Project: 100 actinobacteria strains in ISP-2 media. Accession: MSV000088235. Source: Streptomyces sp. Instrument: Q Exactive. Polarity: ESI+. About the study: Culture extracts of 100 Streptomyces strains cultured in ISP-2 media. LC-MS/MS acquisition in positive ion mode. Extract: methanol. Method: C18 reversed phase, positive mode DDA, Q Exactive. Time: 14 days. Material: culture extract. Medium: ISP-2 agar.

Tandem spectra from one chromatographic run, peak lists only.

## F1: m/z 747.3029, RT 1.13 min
**intense** 339.155 208.060 387.176
**moderate** 369.166 351.155 261.145 405.187 238.071 132.102 110.060 549.230
**faint** 244.118 307.165 256.081 340.158 176.070 198.112 111.044 388.181 567.238 194.081 711.277

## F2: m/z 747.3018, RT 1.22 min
**intense** 339.155 387.176 208.060
**moderate** 351.155 369.165 261.145 132.102 110.060 238.071 405.187 244.118 176.071
**faint** 549.229 340.158 307.165 256.081 198.112 711.280 220.060 388.179 209.063 226.071

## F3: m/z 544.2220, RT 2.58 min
**intense** 500.233 331.111
**moderate** 315.134 501.236 441.159
**faint** 423.149 297.124 332.115 329.150

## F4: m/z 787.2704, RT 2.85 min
**intense** 301.118 255.113 126.055
**moderate** 307.096 283.108
**faint** 302.122 257.128 162.076 273.108 256.116 241.097

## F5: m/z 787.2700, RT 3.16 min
**intense** 301.118 255.113
**moderate** 126.055 307.096
**faint** 283.108 302.122 273.108 162.076 257.128 256.117

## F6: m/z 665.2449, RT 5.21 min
**intense** 511.198 443.145 315.098 315.134 529.208 188.071 467.208 425.135 528.201 233.092
**moderate** 172.076 205.097 229.097 444.148 512.199 339.289 316.101 493.187 291.097 587.213
**faint** 451.175 530.210

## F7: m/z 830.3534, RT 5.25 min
**intense** 500.233 544.222
**moderate** 488.233 786.364 501.236
**faint** 331.111 583.255 545.225 787.367 532.222 441.159 709.280 768.354 423.148 315.134 489.236 470.223 230.096 186.106 299.139

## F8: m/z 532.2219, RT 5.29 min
**intense** 488.233
**moderate** 285.123 319.111 411.148 489.236
**faint** 429.159 123.080 470.222 123.042 261.124 185.098 287.139 255.120 412.132 139.076

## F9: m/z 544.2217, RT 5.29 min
**intense** 500.233 331.111
**moderate** 315.134 501.236 441.159
**faint** 423.148 113.060 209.078 297.122 329.149 442.162 332.114 111.080 123.042 123.080 385.182

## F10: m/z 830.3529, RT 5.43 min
**intense** 500.233 544.222
**moderate** 786.364 488.233 501.236
**faint** 331.111 583.255 787.367 545.225 532.222 768.353 709.280 299.139 423.148 186.106 489.236 441.159 230.096 315.134 470.222

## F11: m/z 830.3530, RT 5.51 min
**intense** 500.233 544.222
**moderate** 786.364 488.233 501.236
**faint** 583.255 787.367 532.222 331.111 545.226 768.353 709.279 299.139 423.150 230.096 489.236 186.106 470.222 441.160 228.117

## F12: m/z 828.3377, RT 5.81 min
**intense** 498.217 784.349 486.217
**moderate** 785.352 542.207 499.220 439.144 725.276
**faint** 186.106 313.118 185.098 427.144 487.220 423.148 543.210 599.251 726.279 299.139 530.207

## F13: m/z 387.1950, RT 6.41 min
**intense** 331.131
**moderate** 105.070 175.016 119.049
**faint** 275.068 387.194 332.134 231.078 101.060

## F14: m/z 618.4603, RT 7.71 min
**intense** 133.086 291.232
**moderate** 165.091 177.112 247.206 618.458 121.065 209.117 123.080
**faint** 292.235 147.080 131.070 123.041 113.060 573.400 115.075 255.159 209.079 191.107 273.221 335.258 134.089

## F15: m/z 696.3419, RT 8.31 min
**intense** 581.243 637.306
**moderate** 525.180 582.246
**faint** 638.309 393.086 526.184

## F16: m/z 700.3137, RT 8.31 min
**intense** 659.287
**moderate** 660.290 700.314

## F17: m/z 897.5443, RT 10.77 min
**intense** 286.990 897.544
**faint** 305.001 328.017 287.994 599.257 437.204 268.980

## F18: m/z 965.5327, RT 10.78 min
**intense** 897.544 286.990
**moderate** 898.547 226.952
**faint** 308.972 762.501 305.001 362.927 158.964 352.898 268.980 328.017 287.994 240.968
